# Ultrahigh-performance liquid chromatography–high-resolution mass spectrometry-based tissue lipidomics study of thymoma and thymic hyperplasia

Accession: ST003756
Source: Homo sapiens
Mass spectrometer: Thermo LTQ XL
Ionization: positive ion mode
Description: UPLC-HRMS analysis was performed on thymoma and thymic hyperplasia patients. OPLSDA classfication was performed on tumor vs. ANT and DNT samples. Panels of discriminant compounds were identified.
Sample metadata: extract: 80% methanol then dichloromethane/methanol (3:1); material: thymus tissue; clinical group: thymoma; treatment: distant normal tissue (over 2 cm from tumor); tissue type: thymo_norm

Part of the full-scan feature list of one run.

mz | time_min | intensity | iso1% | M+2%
552.481 | 2.98 | 2.0e4 | 22 | -
427.355 | 2.98 | 6.7e3 | 34 | -
174.127 | 2.98 | 3.0e3 | - | -
383.399 | 3.00 | 5.3e4 | 13 | -
798.561 | 3.00 | 5.1e3 | 43 | -
196.750 | 3.00 | 5.0e3 | - | -
446.374 | 3.02 | 1.5e4 | - | -
407.350 | 3.02 | 5.1e3 | 31 | -
818.588 | 3.04 | 4.1e3 | 58 | -
490.423 | 3.04 | 3.3e3 | - | -
112.075 | 3.07 | 6.9e3 | - | -
429.334 | 3.07 | 4.8e3 | - | -
117.138 | 3.09 | 6.8e4 | - | -
508.455 | 3.11 | 1.3e4 | 37 | -
139.122 | 3.11 | 1.1e4 | - | -
474.392 | 3.11 | 9.2e3 | 19 | -
774.562 | 3.13 | 1.0e4 | 46 | -
115.122 | 3.15 | 3.8e4 | - | -
158.081 | 3.15 | 3.6e3 | - | -
508.433 | 3.19 | 4.1e3 | 34 | -
796.610 | 3.19 | 2.9e3 | 62 | -
117.138 | 3.21 | 6.7e4 | - | -
198.644 | 3.21 | 3.3e3 | - | -
110.059 | 3.22 | 2.2e4 | - | -
670.465 | 3.22 | 1.6e4 | - | -
642.433 | 3.22 | 7.1e3 | 40 | -
630.188 | 3.22 | 4.7e3 | 37 | -
196.745 | 3.24 | 5.1e3 | - | -
424.332 | 3.26 | 4.3e4 | 20 | -
464.429 | 3.26 | 1.0e4 | 21 | -
468.475 | 3.26 | 3.1e3 | - | -
492.460 | 3.26 | 3.0e3 | - | -
423.324 | 3.28 | 4.7e3 | - | -
671.468 | 3.28 | 4.6e3 | - | -
580.512 | 3.28 | 3.8e3 | - | -
102.128 | 3.30 | 7.4e3 | - | -
109.075 | 3.34 | 9.4e3 | - | -
772.546 | 3.38 | 2.0e4 | 40 | -
536.501 | 3.38 | 1.3e4 | 39 | -
698.496 | 3.38 | 1.0e4 | 48 | -
516.424 | 3.41 | 5.1e4 | 18 | 3
420.403 | 3.41 | 5.9e3 | - | -
434.374 | 3.45 | 5.4e4 | 17 | -
415.356 | 3.45 | 2.3e4 | 16 | -
488.392 | 3.45 | 8.8e3 | 29 | -
141.113 | 3.47 | 1.9e4 | - | -
433.366 | 3.47 | 1.2e4 | - | -
196.749 | 3.47 | 5.7e3 | - | -
198.641 | 3.49 | 3.6e3 | - | -
798.562 | 3.49 | 3.6e3 | - | -
272.222 | 3.49 | 3.0e3 | - | -
196.752 | 3.53 | 5.6e3 | - | -
130.086 | 3.56 | 3.0e4 | - | -
144.101 | 3.56 | 2.2e4 | - | -
476.407 | 3.56 | 3.7e3 | - | -
431.350 | 3.58 | 3.8e3 | - | -
417.335 | 3.60 | 3.5e4 | 17 | -
125.107 | 3.60 | 2.8e4 | 5 | -
490.424 | 3.60 | 3.6e3 | 36 | -
198.643 | 3.60 | 3.2e3 | - | -
157.133 | 3.60 | 2.9e3 | - | -
117.138 | 3.62 | 6.9e4 | - | -
144.982 | 3.62 | 6.1e3 | - | -
480.403 | 3.62 | 3.5e3 | - | -
111.091 | 3.64 | 3.5e4 | - | -
508.434 | 3.66 | 2.9e4 | 25 | 3
143.154 | 3.66 | 9.5e3 | - | -
776.577 | 3.66 | 5.7e3 | - | -
143.081 | 3.66 | 3.6e3 | - | -
612.161 | 3.68 | 2.1e4 | 37 | 23
116.106 | 3.68 | 1.2e4 | - | -
114.091 | 3.68 | 7.4e3 | - | -
640.192 | 3.68 | 5.4e3 | 58 | -
196.746 | 3.69 | 5.7e3 | - | -
536.486 | 3.71 | 4.4e3 | - | -
552.194 | 3.73 | 7.6e3 | 44 | 33
117.138 | 3.75 | 6.8e4 | - | -
556.527 | 3.75 | 8.7e3 | 26 | -
196.154 | 3.75 | 8.6e3 | - | -
196.747 | 3.75 | 5.4e3 | - | -
419.350 | 3.77 | 4.2e3 | - | -
198.640 | 3.77 | 3.5e3 | - | -
908.253 | 3.77 | 3.1e3 | - | -
194.117 | 3.79 | 7.7e3 | - | -
151.096 | 3.81 | 1.4e4 | - | -
126.054 | 3.85 | 1.4e4 | - | -
921.618 | 3.85 | 3.6e3 | 99 | -
268.299 | 3.86 | 4.1e3 | - | -
530.345 | 3.90 | 1.7e4 | - | -
116.081 | 3.90 | 6.4e3 | - | -
196.750 | 3.90 | 6.4e3 | - | -
906.943 | 3.90 | 5.2e3 | - | -
141.138 | 3.90 | 3.9e3 | - | -
794.547 | 3.90 | 3.1e3 | - | -
123.055 | 3.92 | 5.7e4 | - | -
892.266 | 3.92 | 4.1e3 | - | -
694.558 | 3.92 | 3.3e3 | - | -
196.752 | 3.94 | 5.0e3 | - | -
892.278 | 3.98 | 3.9e3 | 53 | -
392.387 | 3.98 | 2.9e3 | - | -
445.365 | 3.99 | 3.4e3 | - | -
726.527 | 4.03 | 7.3e3 | 53 | -
402.392 | 4.03 | 4.4e3 | - | -
113.107 | 4.05 | 3.7e4 | - | -
792.572 | 4.05 | 1.2e4 | 48 | -
196.747 | 4.07 | 6.6e3 | - | -
892.601 | 4.07 | 5.6e3 | - | -
804.260 | 4.09 | 3.6e3 | 56 | -
492.459 | 4.09 | 3.5e3 | - | -
877.257 | 4.09 | 2.9e3 | 150 | -
776.228 | 4.11 | 5.6e3 | 68 | 45
774.561 | 4.11 | 5.3e3 | 65 | -
877.591 | 4.12 | 5.6e3 | - | -
877.925 | 4.12 | 3.4e3 | - | -
891.932 | 4.12 | 3.4e3 | - | -
833.565 | 4.18 | 5.4e3 | - | -
862.582 | 4.18 | 4.8e3 | 87 | -
469.363 | 4.20 | 3.0e4 | 16 | -
893.756 | 4.20 | 2.1e4 | 52 | 13
392.286 | 4.20 | 2.1e4 | 12 | -
915.738 | 4.20 | 2.0e4 | 50 | 21
464.407 | 4.20 | 9.1e3 | 37 | -
388.340 | 4.20 | 3.7e3 | - | -
425.361 | 4.22 | 3.3e3 | - | -
429.389 | 4.23 | 5.2e3 | - | -
429.357 | 4.23 | 5.1e3 | - | -
863.250 | 4.23 | 5.0e3 | - | -
833.901 | 4.23 | 4.5e3 | - | -
273.493 | 4.25 | 4.9e3 | - | -
469.306 | 4.25 | 4.0e3 | - | -
847.907 | 4.25 | 3.6e3 | 135 | -
453.332 | 4.27 | 2.8e4 | 18 | -
477.401 | 4.27 | 5.6e3 | - | -
198.642 | 4.27 | 4.8e3 | - | -
504.439 | 4.29 | 7.4e4 | 18 | 3
499.387 | 4.29 | 6.6e3 | 32 | -
502.423 | 4.29 | 4.9e3 | - | -
833.230 | 4.29 | 4.4e3 | - | -
848.910 | 4.29 | 3.6e3 | - | -
174.112 | 4.29 | 3.1e3 | - | -
532.470 | 4.31 | 7.2e3 | - | -
906.750 | 4.31 | 6.1e3 | 79 | -
818.891 | 4.31 | 4.2e3 | - | -
492.402 | 4.32 | 6.7e3 | 24 | -
145.169 | 4.34 | 7.4e4 | 4 | -
388.392 | 4.34 | 4.5e3 | - | -
802.593 | 4.36 | 1.3e4 | 46 | -
833.239 | 4.36 | 5.2e3 | - | -
427.355 | 4.38 | 7.1e3 | - | -
528.532 | 4.38 | 5.1e3 | - | -
419.350 | 4.39 | 6.9e3 | - | -
196.748 | 4.39 | 6.8e3 | - | -
513.487 | 4.39 | 5.3e3 | - | -
819.225 | 4.39 | 3.2e3 | - | -
794.562 | 4.39 | 3.2e3 | - | -
203.052 | 4.39 | 3.0e3 | - | -
123.055 | 4.41 | 5.5e4 | - | -
818.552 | 4.41 | 3.9e3 | 57 | -
414.348 | 4.43 | 3.3e4 | 20 | -
820.593 | 4.43 | 1.1e4 | - | -
196.752 | 4.43 | 7.4e3 | - | -
783.535 | 4.43 | 5.0e3 | - | -
128.127 | 4.43 | 4.5e3 | - | -
800.577 | 4.45 | 2.9e4 | 46 | 7
429.275 | 4.45 | 3.2e3 | - | -
804.215 | 4.45 | 3.0e3 | 137 | -
512.484 | 4.46 | 1.6e4 | - | -
512.477 | 4.46 | 9.8e3 | 29 | -
769.195 | 4.48 | 4.2e3 | - | -
842.588 | 4.48 | 4.1e3 | 71 | -
783.201 | 4.48 | 2.9e3 | 55 | -
196.748 | 4.50 | 6.0e3 | - | -
198.643 | 4.50 | 3.8e3 | - | -
512.472 | 4.52 | 3.1e3 | - | -
196.751 | 4.54 | 5.9e3 | - | -
776.541 | 4.54 | 4.5e3 | 53 | -
448.435 | 4.54 | 3.3e3 | - | -
175.163 | 4.55 | 5.0e3 | - | -
768.526 | 4.55 | 3.5e3 | 155 | -
753.851 | 4.59 | 6.6e3 | 140 | -
802.592 | 4.63 | 1.2e4 | 42 | 14
464.371 | 4.63 | 5.7e3 | - | -
670.465 | 4.68 | 5.6e3 | 51 | -
789.540 | 4.70 | 3.1e3 | - | -
117.138 | 4.72 | 6.8e4 | - | -
698.496 | 4.72 | 9.8e3 | - | -
464.407 | 4.72 | 3.7e3 | - | -
739.175 | 4.74 | 7.5e3 | 146 | -
430.374 | 4.74 | 6.9e3 | - | -
416.372 | 4.74 | 5.3e3 | - | -
496.506 | 4.74 | 4.0e3 | - | -
360.361 | 4.74 | 3.5e3 | - | -
368.423 | 4.74 | 3.4e3 | - | -
724.500 | 4.76 | 1.2e4 | - | -
152.070 | 4.76 | 3.3e3 | - | -
725.169 | 4.77 | 7.1e3 | - | -
886.509 | 4.77 | 3.4e3 | - | -
429.371 | 4.79 | 3.1e4 | - | -
385.345 | 4.79 | 1.5e4 | 26 | -
699.499 | 4.79 | 3.4e3 | - | -
800.577 | 4.81 | 2.0e4 | 44 | -
724.835 | 4.81 | 1.2e4 | 12 | -
726.527 | 4.81 | 7.7e3 | 55 | -
457.434 | 4.81 | 2.9e3 | - | -
516.424 | 4.83 | 5.2e4 | 19 | -
196.753 | 4.83 | 6.0e3 | - | -
709.825 | 4.85 | 1.3e4 | 41 | -
129.101 | 4.85 | 3.6e3 | - | -
780.550 | 4.87 | 5.6e3 | 45 | -
614.595 | 4.87 | 3.5e3 | - | -
1077.734 | 4.87 | 3.3e3 | 97 | -
462.392 | 4.89 | 4.9e3 | - | -
725.504 | 4.89 | 4.0e3 | - | -
817.639 | 4.89 | 3.4e3 | 48 | -
710.159 | 4.90 | 1.2e4 | 79 | -
695.818 | 4.90 | 8.9e3 | - | -
548.516 | 4.90 | 7.5e3 | - | -
196.750 | 4.90 | 6.1e3 | - | -
1055.722 | 4.90 | 5.3e3 | 123 | -
549.519 | 4.90 | 4.5e3 | - | -
907.256 | 4.90 | 3.6e3 | - | -
696.154 | 4.90 | 3.5e3 | - | -
670.558 | 4.92 | 4.1e3 | 43 | -
198.646 | 4.92 | 3.8e3 | - | -
642.527 | 4.92 | 3.4e3 | - | -
696.574 | 4.94 | 3.8e3 | - | -
137.045 | 4.96 | 4.1e4 | - | -
123.055 | 4.98 | 5.9e4 | - | -
428.363 | 4.98 | 4.3e4 | 11 | -
427.355 | 4.98 | 1.2e4 | - | -
562.565 | 4.98 | 6.7e3 | 27 | -
668.543 | 4.98 | 3.4e3 | 43 | -
695.150 | 5.00 | 1.1e4 | 120 | -
196.754 | 5.00 | 6.2e3 | - | -
260.222 | 5.00 | 3.7e3 | - | -
447.381 | 5.01 | 2.0e4 | 26 | -
1033.707 | 5.03 | 1.0e4 | 102 | -
196.756 | 5.03 | 5.4e3 | - | -
680.475 | 5.05 | 8.4e3 | 119 | -
494.563 | 5.05 | 4.9e3 | - | -
574.531 | 5.05 | 3.6e3 | 49 | -
686.553 | 5.05 | 3.0e3 | - | -
686.180 | 5.07 | 1.3e4 | 50 | 36
714.210 | 5.07 | 6.3e3 | 31 | 38
120.101 | 5.07 | 3.3e3 | - | -
117.138 | 5.09 | 6.9e4 | - | -
584.559 | 5.09 | 1.4e4 | 33 | -
143.081 | 5.09 | 3.8e3 | - | -
680.579 | 5.09 | 3.4e3 | 66 | -
681.478 | 5.09 | 3.0e3 | - | -
150.112 | 5.10 | 8.8e3 | - | -
658.622 | 5.10 | 5.5e3 | - | -
652.548 | 5.10 | 3.7e3 | 42 | -
152.070 | 5.10 | 3.0e3 | - | -
239.148 | 5.10 | 2.9e3 | - | -
195.122 | 5.12 | 2.4e4 | - | -
666.467 | 5.12 | 5.2e3 | - | -
112.050 | 5.12 | 4.9e3 | - | -
1011.695 | 5.14 | 1.4e4 | 124 | -
665.799 | 5.14 | 6.7e3 | - | -
158.117 | 5.14 | 6.4e3 | - | -
128.070 | 5.14 | 5.7e3 | - | -
100.111 | 5.16 | 2.6e4 | - | -
626.213 | 5.16 | 8.2e3 | 43 | -
526.517 | 5.16 | 8.1e3 | 34 | -
158.081 | 5.16 | 3.4e3 | - | -
146.173 | 5.18 | 4.6e3 | - | -
989.682 | 5.20 | 2.6e4 | 101 | -
830.566 | 5.20 | 4.2e3 | - | -
776.576 | 5.20 | 4.2e3 | 42 | -
666.134 | 5.21 | 6.4e3 | - | -
196.756 | 5.21 | 6.3e3 | - | -
510.485 | 5.23 | 3.8e3 | - | -
684.200 | 5.23 | 3.5e3 | - | -
152.070 | 5.23 | 3.2e3 | - | -
117.138 | 5.25 | 6.3e4 | - | -
991.188 | 5.25 | 6.1e3 | - | -
651.123 | 5.25 | 3.6e3 | 98 | -
967.670 | 5.33 | 3.0e4 | 98 | -
969.174 | 5.34 | 7.1e3 | - | -
820.602 | 5.34 | 3.3e3 | 61 | -
116.143 | 5.36 | 4.4e4 | - | -
446.369 | 5.36 | 5.0e3 | - | -
754.558 | 5.36 | 3.4e3 | 62 | -
850.246 | 5.36 | 2.9e3 | 70 | -
540.495 | 5.38 | 3.8e3 | - | -
432.238 | 5.38 | 3.1e3 | - | -
945.656 | 5.42 | 3.2e4 | 98 | -
445.366 | 5.42 | 2.4e4 | - | -
906.256 | 5.42 | 4.4e3 | - | -
794.571 | 5.42 | 3.1e3 | - | -
117.138 | 5.44 | 7.4e4 | - | -
1153.717 | 5.44 | 3.0e4 | 69 | 23
1170.742 | 5.44 | 7.2e3 | 68 | 32
703.562 | 5.44 | 5.8e3 | - | -
730.536 | 5.45 | 5.3e4 | 34 | 11
488.392 | 5.45 | 8.8e3 | 28 | -
802.592 | 5.47 | 9.6e3 | 43 | -
502.314 | 5.47 | 5.5e3 | - | -
795.563 | 5.47 | 3.0e3 | - | -
116.081 | 5.49 | 7.1e3 | - | -
273.493 | 5.49 | 5.9e3 | - | -
338.341 | 5.51 | 2.3e4 | - | -
134.986 | 5.51 | 6.4e3 | - | -
146.165 | 5.51 | 6.0e3 | - | -
510.485 | 5.51 | 5.1e3 | 42 | -
123.055 | 5.52 | 5.3e4 | - | -
416.352 | 5.52 | 9.6e3 | - | -
677.557 | 5.52 | 8.7e3 | 57 | -
283.018 | 5.52 | 6.2e3 | - | -
336.007 | 5.52 | 5.7e3 | - | -
224.956 | 5.52 | 5.3e3 | - | -
809.577 | 5.52 | 4.5e3 | - | -
272.937 | 5.52 | 4.4e3 | - | -
406.916 | 5.52 | 4.0e3 | - | -
220.039 | 5.52 | 3.3e3 | - | -
384.346 | 5.54 | 6.6e4 | 15 | -
250.956 | 5.54 | 5.0e4 | - | -
923.643 | 5.54 | 1.8e4 | 118 | -
265.008 | 5.54 | 1.1e4 | - | -
196.757 | 5.54 | 8.4e3 | - | -
251.143 | 5.54 | 7.1e3 | - | -
223.148 | 5.54 | 7.1e3 | - | -
305.078 | 5.54 | 6.2e3 | - | -
259.965 | 5.54 | 5.5e3 | - | -
925.148 | 5.54 | 5.0e3 | - | -
287.073 | 5.54 | 5.0e3 | - | -
356.939 | 5.54 | 4.2e3 | - | -
406.328 | 5.54 | 3.9e3 | - | -
683.559 | 5.54 | 3.8e3 | - | -
398.986 | 5.54 | 3.6e3 | - | -
1195.818 | 5.54 | 3.4e3 | - | -
614.454 | 5.54 | 3.4e3 | - | -
489.452 | 5.54 | 3.2e3 | - | -
307.054 | 5.54 | 3.0e3 | - | -
431.351 | 5.56 | 5.9e4 | 20 | -
438.345 | 5.56 | 4.6e4 | 17 | -
415.356 | 5.56 | 1.6e4 | - | -
122.081 | 5.56 | 1.4e4 | - | -
267.982 | 5.56 | 1.3e4 | - | -
136.061 | 5.56 | 1.2e4 | - | -
379.000 | 5.56 | 1.1e4 | - | -
384.934 | 5.56 | 8.0e3 | - | -
294.981 | 5.56 | 7.0e3 | - | -
487.038 | 5.56 | 6.9e3 | - | -
238.094 | 5.56 | 6.9e3 | - | -
105.042 | 5.56 | 6.1e3 | - | -
198.649 | 5.56 | 4.6e3 | - | -
830.711 | 5.56 | 4.4e3 | 61 | -
794.582 | 5.56 | 4.4e3 | - | -
117.101 | 5.56 | 3.8e3 | - | -
339.344 | 5.56 | 3.6e3 | - | -
429.308 | 5.56 | 3.6e3 | - | -
312.929 | 5.56 | 3.4e3 | - | -
198.653 | 5.56 | 3.1e3 | - | -
261.065 | 5.56 | 3.1e3 | - | -
221.060 | 5.58 | 2.2e4 | - | -
476.408 | 5.58 | 1.7e4 | - | -
194.060 | 5.58 | 5.3e3 | - | -
182.985 | 5.58 | 5.1e3 | - | -
318.942 | 5.58 | 4.2e3 | - | -
475.412 | 5.58 | 4.0e3 | - | -
812.623 | 5.58 | 3.0e3 | - | -
584.559 | 5.59 | 4.5e4 | 26 | 7
494.563 | 5.59 | 6.0e3 | - | -
572.324 | 5.59 | 5.2e3 | - | -
198.644 | 5.59 | 4.6e3 | - | -
449.360 | 5.59 | 4.3e3 | - | -
794.572 | 5.59 | 3.4e3 | - | -
359.010 | 5.59 | 3.2e3 | - | -
806.544 | 5.59 | 3.1e3 | - | -
340.924 | 5.59 | 3.1e3 | - | -
618.202 | 5.59 | 3.0e3 | - | -
965.940 | 5.59 | 2.9e3 | - | -
117.138 | 5.61 | 6.8e4 | - | -
324.216 | 5.61 | 4.0e4 | 13 | -
832.581 | 5.61 | 5.8e3 | 63 | -
146.117 | 5.61 | 4.6e3 | - | -
228.195 | 5.61 | 3.6e3 | - | -
316.963 | 5.61 | 3.6e3 | - | -
268.076 | 5.61 | 3.3e3 | - | -
790.556 | 5.63 | 6.5e3 | 40 | -
477.411 | 5.63 | 5.4e3 | - | -
827.660 | 5.63 | 3.6e3 | - | -
416.387 | 5.63 | 3.0e3 | - | -
171.185 | 5.64 | 3.3e3 | - | -
425.360 | 5.64 | 3.2e3 | - | -
780.552 | 5.66 | 3.5e4 | 45 | 6
924.646 | 5.66 | 1.2e4 | - | -
198.646 | 5.66 | 5.4e3 | - | -
771.563 | 5.66 | 5.0e3 | 43 | -
545.458 | 5.68 | 7.9e3 | - | -
654.564 | 5.68 | 3.2e3 | - | -
901.630 | 5.70 | 2.6e4 | 116 | -
466.533 | 5.70 | 1.5e4 | 24 | -
703.572 | 5.70 | 7.0e3 | 52 | -
842.587 | 5.70 | 6.5e3 | 56 | -
386.377 | 5.71 | 1.0e4 | 19 | -
186.112 | 5.71 | 3.0e3 | - | -
680.580 | 5.71 | 2.9e3 | - | -
